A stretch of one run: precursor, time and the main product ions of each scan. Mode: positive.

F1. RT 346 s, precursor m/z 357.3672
>30%: 163.075; 296.294; 297.296 | 10-30%: 105.034; 191.109; 355.285 | <10%: 78.058; 93.122; 109.103; 113.097; 123.113; 130.065; 133.098; 173.096; 179.187; 189.090; 193.166; 229.127; 231.123; 239.089; 240.104; 272.145; 294.059; 321.242; 335.209; 341.265; 353.156; 355.255

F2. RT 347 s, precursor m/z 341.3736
>30%: 105.033; 163.077; 296.294 | 10-30%: 95.081; 120.097; 147.081; 181.108; 212.239; 214.050; 220.081; 228.165; 233.138; 235.103; 243.127; 247.245; 254.247; 259.175; 287.246; 299.164; 307.251; 322.315; 323.180; 323.247; 334.249; 334.725; 339.108; 339.225; 339.276

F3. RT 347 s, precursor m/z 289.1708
>30%: 103.999; 109.103; 110.068; 123.080; 131.049; 131.081; 134.999; 135.083; 137.093; 151.096; 165.090; 185.151; 191.137; 217.115; 221.094; 232.147; 233.087; 234.098; 235.201; 237.234; 245.199; 246.193; 253.222; 257.210; 263.201; 269.302; 285.107; 287.316

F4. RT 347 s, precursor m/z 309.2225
>30%: 291.195 | 10-30%: 153.092; 165.088; 171.100; 193.125; 245.187; 263.199; 273.188; 292.199; 307.095 | <10%: 97.104; 98.982; 105.033; 107.087; 108.017; 109.027; 109.102; 137.140; 151.111; 154.090; 163.080; 167.143; 177.129; 178.124; 193.056; 271.251; 292.163; 293.204

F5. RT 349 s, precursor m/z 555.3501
>30%: 289.153 | 10-30%: 227.196; 290.156; 307.164; 547.895 | <10%: 109.067; 133.084; 151.115; 153.126; 175.125; 177.112; 182.065; 217.133; 250.145; 255.142; 267.172; 291.161; 291.189; 297.173; 318.756; 363.277; 369.226; 375.216; 385.215; 428.822; 521.358; 549.411; 553.346

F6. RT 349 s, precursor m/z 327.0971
>30%: 152.064; 285.278; 289.153 | 10-30%: 98.984; 149.021; 168.056; 211.108; 251.046; 267.263; 282.270; 307.167; 310.312; 325.318 | <10%: 95.021; 121.029; 121.097; 139.110; 155.047; 185.012; 191.108; 197.060; 199.153; 231.256; 233.092; 279.226; 289.275; 290.151; 303.292

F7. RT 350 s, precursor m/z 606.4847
>30%: 337.107; 340.354; 388.343; 597.938; 598.443; 598.940 | 10-30%: 227.201; 255.075; 311.692; 356.245; 365.135; 367.911; 374.329; 402.354; 416.367; 418.353; 437.232; 454.846; 456.845; 496.812; 532.455; 536.339; 560.491; 564.273; 587.353; 598.491; 601.019; 603.398

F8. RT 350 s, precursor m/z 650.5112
>30%: 227.196; 337.104; 374.318; 642.469 | 10-30%: 127.071; 131.071; 161.103; 311.689; 312.687; 338.105; 340.357; 342.297; 355.710; 363.217; 370.237; 411.801; 416.386; 429.411; 481.262; 549.639; 578.368; 640.946; 641.949; 642.951; 643.052; 647.362; 647.412; 647.880

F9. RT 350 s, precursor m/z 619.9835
>30%: 133.086; 142.127; 143.089; 228.205; 281.136; 302.132; 316.294; 320.209; 325.140; 335.128; 340.356; 360.314; 388.334; 402.354; 416.366; 424.817; 431.956; 456.862; 472.449; 531.886; 560.489; 587.415; 599.436; 601.702; 604.510; 608.054; 616.394; 616.456

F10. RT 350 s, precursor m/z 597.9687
>30%: 117.094; 218.098; 227.201; 269.140; 287.179; 322.126; 340.357; 341.359; 346.296; 360.320; 368.792; 401.912; 402.360; 416.371; 416.900; 431.246; 431.667; 446.387; 472.440; 501.885; 509.858; 560.478; 565.890; 594.488; 594.902; 595.305; 595.353; 595.494

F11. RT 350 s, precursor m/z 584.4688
>30%: 575.921; 576.426 | 10-30%: 136.117; 227.199; 340.357; 341.365; 360.309; 374.326; 402.360; 416.375; 424.295; 434.344; 468.320; 474.801; 485.366; 560.485; 576.929; 577.283; 581.362; 582.380 | <10%: 101.060; 358.334; 386.350; 388.351; 430.202; 564.760; 577.938

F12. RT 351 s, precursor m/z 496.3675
>30%: 104.107; 184.073; 487.871 | 10-30%: 125.000; 133.086; 177.110; 258.113; 324.774; 340.360; 478.329; 479.332; 488.374 | <10%: 105.111; 185.077; 267.744; 302.757; 313.275; 333.782; 388.345; 416.371; 417.339; 418.331; 430.400; 455.316; 488.877; 489.374; 493.357; 493.843

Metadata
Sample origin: Homo sapiens
Mass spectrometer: maXis
Material: skin swab
Dataset: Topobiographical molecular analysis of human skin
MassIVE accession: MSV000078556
